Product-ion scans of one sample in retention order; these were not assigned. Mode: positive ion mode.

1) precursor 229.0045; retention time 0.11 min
70.066|2
83.022|5
115.982|3
141.959|8
142.943|3
147.117|3
151.039|7
157.992|5
158.988|100
163.940|5
168.973|8
181.950|2
182.999|8
184.965|12
185.949|3
186.983|18
200.014|3
201.010|56
229.004|2

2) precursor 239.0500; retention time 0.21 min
118.046|4
119.030|3
136.057|2
136.996|12
143.041|5
155.007|15
161.052|100
162.053|6
177.967|2
179.018|53
179.062|56
180.019|3
180.064|3
197.029|64
198.030|4

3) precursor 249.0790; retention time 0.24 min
80.948|7
82.945|5
83.022|100
84.081|3
112.037|8
112.896|5
118.086|3
147.025|20
161.052|5
165.036|5
179.062|3
180.893|85
181.008|2
184.969|4
189.047|12
191.040|28
191.077|12
202.980|6
207.056|2
214.056|6
220.968|4

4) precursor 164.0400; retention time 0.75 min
58.995|4
69.034|2
76.022|45
84.960|8
86.990|4
100.076|9
102.970|3
105.000|16
105.033|3
116.997|3
118.032|8
119.086|2
122.027|100
123.044|4
135.008|4
137.071|3
137.096|2
141.025|5
146.027|2
146.081|3
147.047|5
147.080|2
148.112|5

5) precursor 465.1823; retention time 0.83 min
70.065|2
98.060|100
99.063|2
122.027|14
136.076|2
145.061|4
146.060|5
164.038|38
188.071|20
191.066|7
205.097|5
261.091|3

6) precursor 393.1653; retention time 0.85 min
144.081|3
146.060|19
159.092|3
188.071|100
189.074|5
205.097|27

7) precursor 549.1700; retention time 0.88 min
144.081|3
146.060|18
159.091|2
188.070|100
189.074|5
205.097|23

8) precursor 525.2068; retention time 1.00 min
136.061|3
144.081|3
146.060|18
159.092|3
188.070|100
189.074|4
205.097|32

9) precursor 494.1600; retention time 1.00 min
72.081|2
114.066|3
122.027|3
127.039|12
146.060|18
164.037|10
188.070|100
189.074|8
205.097|29
224.023|3
287.985|3

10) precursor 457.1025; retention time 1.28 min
56.965|3
127.039|2
155.118|3
192.033|32
210.044|99
211.047|4
218.012|4
228.054|22
236.023|57
237.026|2
254.033|100
255.037|4
272.044|6
278.044|4
296.054|3
327.101|26
328.105|3
345.111|4
353.081|6
371.092|3
397.070|59
398.073|6
415.081|25
416.083|3

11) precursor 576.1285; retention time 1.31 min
56.965|3
192.033|30
210.044|99
211.047|4
218.012|5
228.054|20
236.023|59
237.026|2
254.033|100
255.037|4
272.044|5
327.101|30
345.112|5
353.081|8
358.059|2
371.091|3
397.071|77
398.074|6
415.081|31
416.084|3

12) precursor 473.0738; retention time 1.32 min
105.033|13
118.065|46
119.068|2
130.065|2
150.984|5
182.974|3
208.005|44
209.984|2
221.985|2
225.032|16
226.016|11
233.000|3
250.027|14
251.011|3
268.041|6
294.016|3
310.040|4
323.047|2
325.063|100
326.066|9
327.041|5
328.050|13
329.053|4
340.051|3
341.058|5
343.074|18
413.043|6

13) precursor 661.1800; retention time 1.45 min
116.002|7
130.050|4
134.012|3
142.018|7
160.028|9
171.076|7
192.033|6
206.050|17
210.044|2
218.047|3
224.059|4
236.023|2
247.075|3
259.075|100
260.059|8
277.085|69
287.100|4
321.074|10
438.134|14
482.124|36

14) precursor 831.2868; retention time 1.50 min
97.991|2
116.002|3
134.012|3
142.017|5
160.028|9
188.038|2
192.033|7
206.049|9
210.044|3
218.049|2
224.059|3
227.070|3
259.075|100
260.058|5
260.079|4
277.085|68
278.089|3
321.076|2
344.128|16
345.114|3
395.127|3
479.196|6
523.188|4
567.176|20
568.177|3

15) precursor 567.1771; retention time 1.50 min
97.991|4
116.002|8
130.050|3
134.012|7
142.017|7
160.028|13
188.038|3
192.033|11
206.049|13
210.044|4
218.049|4
224.059|4
227.071|4
236.060|3
259.075|100
260.055|7
260.079|3
277.085|71
278.093|3
303.072|19
312.069|3
321.075|2
344.128|18
345.114|3
395.128|5
479.196|5
523.185|2
567.176|7

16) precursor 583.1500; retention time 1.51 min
155.003|2
155.975|3
157.990|11
165.001|4
173.985|3
175.016|7
176.000|3
200.995|3
208.006|15
209.013|3
230.026|6
232.042|14
234.021|100
235.024|5
243.043|4
261.032|3
273.031|15
274.039|39
275.047|55
276.031|5
293.058|65
294.061|5
307.037|48
308.041|3
319.037|26
360.100|6
361.084|12
411.100|6

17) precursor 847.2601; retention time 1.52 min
155.974|3
157.990|8
175.016|6
186.980|3
208.005|7
230.026|3
232.042|12
234.021|76
235.024|4
243.042|5
261.032|4
273.031|10
274.039|100
275.046|67
276.031|4
293.058|66
294.063|5
307.037|50
308.039|4
319.037|26
360.101|8
361.084|10
411.100|6
478.141|5
480.119|5
495.168|4
539.163|4
583.151|7

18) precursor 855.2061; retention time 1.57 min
116.002|3
134.012|2
160.028|3
188.038|3
192.033|2
206.049|11
218.049|2
224.059|3
259.075|100
260.056|7
260.079|5
265.038|5
277.085|71
278.089|3
283.048|7
287.100|6
321.075|16
326.038|3
339.087|6
344.995|4
363.006|5
383.081|2
467.148|8
511.139|15
591.095|30
592.103|4

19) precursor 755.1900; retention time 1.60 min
97.991|4
116.002|4
134.012|4
142.018|5
160.028|8
188.038|3
192.033|6
203.034|2
206.048|12
210.044|2
218.049|3
224.059|3
227.070|3
259.075|100
260.055|6
260.079|4
277.085|69
278.094|3
321.075|9
339.087|4
344.128|15
345.115|2
395.126|3
479.196|5
491.079|6
523.189|3
567.176|14

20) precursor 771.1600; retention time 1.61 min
157.990|10
175.017|7
208.005|14
209.011|2
230.027|3
232.042|16
234.021|100
235.024|3
261.031|2
273.031|13
274.039|54
275.047|77
276.032|8
293.057|86
294.060|8
307.037|69
308.040|4
319.037|32
337.047|3
360.100|9
361.084|13
393.088|3
411.101|10
478.142|3
495.166|7
521.156|3
539.155|3
583.146|4

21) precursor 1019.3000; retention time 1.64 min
134.012|3
142.017|3
160.028|3
192.033|3
206.049|11
259.075|100
260.056|3
260.080|3
277.086|74
287.099|2
321.075|11
339.089|3
344.128|11
479.194|5
491.080|9
567.176|24
568.178|2

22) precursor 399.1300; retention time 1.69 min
61.040|10
114.066|3
163.039|2
181.011|4
199.021|21
223.094|100
224.097|6
399.126|18

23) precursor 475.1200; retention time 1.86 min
69.070|13
70.065|3
112.991|4
114.066|4
115.075|6
131.001|11
137.096|5
147.044|4
149.012|5
165.091|6
175.079|78
192.105|20
221.081|12
239.059|24
257.069|100
258.072|4
267.053|12
275.080|43
285.064|19
299.079|34
299.134|3
311.080|3
313.057|4
327.075|46
355.068|19
369.084|4
415.091|68
433.101|40

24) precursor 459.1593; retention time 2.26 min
61.040|52
93.070|12
123.117|3
131.049|18
133.101|3
137.060|9
141.018|4
145.065|2
151.112|4
161.060|3
163.075|62
164.079|3
169.078|6
177.091|3
187.088|9
205.086|21
223.096|100
224.100|6
447.346|3

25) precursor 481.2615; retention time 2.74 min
137.060|2
191.106|3
192.101|1
203.070|26
204.074|7
209.117|1
227.128|3
304.153|11
305.159|4
481.262|100

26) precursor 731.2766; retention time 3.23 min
131.001|6
152.986|7
170.996|11
189.007|6
193.120|10
209.086|13
209.115|100
227.095|55
245.106|29
255.090|7
269.105|16
281.106|19
297.100|38
299.116|5
315.110|7
325.095|12
339.111|6
343.106|5
349.096|8
367.104|6
369.151|22
385.113|9
385.148|12
403.127|91
404.132|7
421.138|8
471.119|5
555.246|16

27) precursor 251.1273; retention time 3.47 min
57.034|22
61.040|18
67.054|19
81.070|31
85.029|37
91.054|19
93.070|18
95.086|20
99.044|19
105.070|23
107.086|21
117.070|17
121.028|18
121.101|27
123.116|17
131.085|53
135.080|61
145.101|63
155.086|19
159.117|22
169.101|81
173.096|55
187.112|95
191.106|66
205.122|100
215.107|88
233.117|56
251.125|93

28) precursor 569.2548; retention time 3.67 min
61.040|13
83.086|4
85.028|24
95.013|3
103.039|3
113.023|4
131.034|4
139.148|2
141.018|100
142.022|2
159.029|35
177.039|8
317.050|6

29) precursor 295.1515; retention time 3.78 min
67.055|16
69.070|15
79.054|14
81.070|31
91.054|15
93.070|20
95.085|23
105.070|15
107.085|17
109.101|16
119.085|13
120.081|19
121.101|15
123.080|12
131.085|13
133.101|15
134.096|19
135.044|12
135.116|16
147.117|12
181.086|24
213.126|15
241.122|12
259.132|22
259.169|14
277.142|22
277.215|13
295.151|100

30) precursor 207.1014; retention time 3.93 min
67.055|10
79.054|9
81.070|10
84.960|41
91.054|13
93.070|11
95.049|9
95.086|12
105.033|11
105.070|19
109.101|10
119.085|28
121.065|10
123.044|72
133.065|10
133.101|25
143.085|13
143.997|15
147.080|53
147.117|37
161.096|29
161.133|12
165.055|100
165.091|56
171.117|10
189.091|12
189.127|11
207.099|61

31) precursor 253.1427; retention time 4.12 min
81.070|5
85.028|10
91.054|5
93.070|6
94.065|6
95.085|4
105.070|7
107.086|4
119.086|4
121.101|5
129.070|5
133.065|15
133.101|6
135.081|4
147.117|8
151.075|40
157.101|7
171.117|23
175.112|12
179.070|20
189.127|16
193.122|8
197.081|18
199.112|8
207.135|9
217.122|46
235.132|18
253.140|100

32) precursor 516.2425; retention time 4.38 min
81.070|3
83.085|9
85.028|5
95.086|4
97.101|4
109.101|4
123.117|3
135.117|3
141.018|12
149.023|15
157.159|4
165.091|100
166.094|64
167.034|6
167.070|75
167.095|8
269.225|4
279.126|3
281.142|6
287.236|3
299.152|5
303.194|4
304.199|7
305.246|4
321.206|3
322.209|8
323.182|5
447.349|3

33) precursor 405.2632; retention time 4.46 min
81.070|14
93.070|9
95.085|12
97.065|51
99.044|19
107.086|10
119.086|14
121.065|10
121.101|10
122.027|15
133.101|11
145.101|12
164.037|13
175.111|9
183.117|10
185.132|10
209.132|47
227.143|20
241.159|12
268.182|22
311.199|10
315.210|11
333.221|33
351.232|38
369.242|100
386.315|11
387.256|12
405.267|60

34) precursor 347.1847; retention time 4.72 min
71.049|27
81.070|30
93.070|43
95.085|67
107.085|38
119.085|57
121.101|30
123.080|67
133.101|42
135.080|34
137.096|31
157.101|28
159.117|26
165.091|30
169.086|28
171.117|54
173.096|26
175.112|27
183.117|27
201.128|27
223.149|39
241.159|26
255.174|27
265.158|33
283.169|100
301.179|47
311.163|33
347.183|55

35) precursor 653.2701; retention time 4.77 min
126.970|4
144.981|14
159.008|6
162.991|12
177.018|4
187.003|64
205.013|87
214.998|19
223.025|7
233.008|100
234.010|3
247.024|9
251.017|9
259.792|2
275.018|68
293.028|24
357.174|3
411.207|17
417.207|3
435.216|59
436.219|7
453.227|53
454.231|3
457.497|2
463.201|2
477.237|25
491.197|8
495.247|4

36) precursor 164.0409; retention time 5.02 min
56.965|7
83.060|3
84.960|18
93.069|2
100.024|7
100.076|16
102.970|3
105.034|12
116.997|6
118.035|3
119.086|3
123.055|2
135.008|3
139.029|7
140.030|11
141.025|100
146.081|2
147.045|3
164.041|43

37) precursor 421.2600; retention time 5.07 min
59.044|7
67.055|10
95.086|8
107.085|7
112.988|8
114.066|9
123.116|8
421.260|100

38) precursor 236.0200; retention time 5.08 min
74.931|11
81.070|3
83.022|11
98.987|49
105.070|3
109.101|3
116.997|60
119.086|2
134.963|17
135.008|54
152.932|2
152.974|82
153.018|4
159.019|45
170.943|11
170.984|76
172.941|2
175.990|2
177.029|100
194.995|21
195.040|9
200.047|2
213.006|5
224.884|2

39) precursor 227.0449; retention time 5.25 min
84.960|45
86.096|3
98.986|10
100.112|2
101.986|7
102.970|11
114.066|8
116.997|13
119.997|6
120.981|5
135.007|14
144.992|27
153.018|2
161.970|3
162.008|6
163.003|100
181.013|15
186.019|4

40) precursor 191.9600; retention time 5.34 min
83.022|2
90.903|6
108.914|2
128.019|3
128.107|3
132.925|3
132.969|7
133.065|3
141.025|12
145.101|3
146.060|16
150.936|36
150.980|3
168.946|100
169.020|12
186.956|2
191.962|3

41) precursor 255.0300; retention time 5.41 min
69.070|3
74.931|3
83.022|14
95.085|4
98.986|31
109.101|4
116.997|36
134.963|12
135.008|28
135.080|4
137.928|3
152.974|68
159.019|50
170.984|53
177.029|100
194.996|46
195.040|11
195.138|5
213.006|19
219.137|5

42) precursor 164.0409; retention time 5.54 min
56.965|9
69.034|3
83.050|2
83.060|7
84.960|17
91.054|2
100.024|10
100.076|19
102.971|2
105.034|10
106.037|3
113.963|3
118.035|2
119.975|2
120.081|3
131.974|3
135.007|7
136.076|3
139.029|10
139.982|7
140.030|13
140.972|3
141.025|100
147.045|3
148.087|3
164.041|40

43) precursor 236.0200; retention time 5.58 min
55.055|2
74.931|9
83.022|14
98.986|41
116.997|45
134.024|2
134.963|10
135.008|45
152.933|7
152.974|75
153.018|4
159.019|41
170.944|30
170.984|62
172.943|3
172.977|3
175.991|3
176.035|2
177.029|100
194.996|19
195.040|9
200.044|2
213.006|9

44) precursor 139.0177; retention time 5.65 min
56.965|100
57.935|3
61.040|19
72.937|9
79.054|2
89.964|4
90.948|2
96.008|5
97.991|6
98.985|3
108.015|5
110.060|3
111.055|2
111.968|5
112.967|4
113.964|42
116.002|5
116.972|16
116.997|4
121.040|15
121.076|4
122.060|6
129.979|3
130.977|3
131.974|34
132.969|10
135.008|9

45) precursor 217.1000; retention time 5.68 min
72.081|6
74.931|21
89.964|8
98.987|36
112.076|4
116.997|58
134.013|4
134.963|14
135.007|60
135.080|4
135.927|7
149.997|7
151.938|9
152.974|100
153.018|6
153.937|26
158.082|4
170.984|83
176.972|4
194.002|4

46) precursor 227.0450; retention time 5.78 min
84.960|43
86.097|3
98.986|12
101.986|6
102.970|10
114.066|4
114.956|3
116.972|2
116.997|14
117.980|6
119.975|2
119.997|5
120.981|5
135.007|14
143.996|3
144.992|27
153.018|2
161.969|6
162.007|5
163.003|100
181.013|12
186.019|5

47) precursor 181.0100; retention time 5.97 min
56.965|6
95.049|3
97.991|2
98.987|4
105.033|100
106.037|15
116.972|5
116.997|8
124.039|3
135.008|15
135.055|7
137.082|4
138.066|4
153.018|2

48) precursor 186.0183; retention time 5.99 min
56.965|6
83.086|3
84.960|100
98.060|4
98.986|18
101.986|7
102.970|27
114.956|3
116.972|4
116.997|31
117.980|7
119.975|4
119.997|9
120.981|15
125.107|8
126.055|4
126.091|33
127.095|5
132.967|3
135.008|44
143.118|4
143.997|2
144.992|13
153.018|5
161.970|3
163.003|59
181.013|8
186.019|3

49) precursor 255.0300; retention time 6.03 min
56.965|4
81.070|7
83.022|23
84.960|4
98.986|34
99.080|4
116.997|28
127.992|5
134.963|7
135.008|24
152.974|60
159.019|42
170.943|6
170.984|52
177.029|100
194.995|47
195.039|5
200.045|7
213.006|18

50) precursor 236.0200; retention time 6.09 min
56.965|2
74.931|7
83.022|14
98.987|38
116.997|50
124.048|2
134.023|3
134.963|17
135.008|53
152.934|11
152.974|90
153.018|8
158.023|2
159.019|43
170.944|43
170.984|59
171.944|2
172.943|11
172.977|5
176.971|2
177.029|100
188.956|3
194.996|17
195.040|9
200.046|3
213.006|12

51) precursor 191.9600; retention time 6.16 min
90.903|5
108.914|3
132.925|4
132.969|6
141.025|7
145.101|4
146.060|10
150.936|36
150.980|5
168.946|100
169.020|5
186.957|4
191.962|5

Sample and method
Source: Homo sapiens
Acquired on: Q Exactive
Preparation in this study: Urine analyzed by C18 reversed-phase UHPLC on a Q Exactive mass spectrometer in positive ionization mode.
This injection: clinical group: healthy; method: C18 RP-UHPLC positive mode, Q Exactive; material: urine
Title: SEED Grants - - Urine
Tags: GNPS, Urine, SEED Grants, Metabolomics
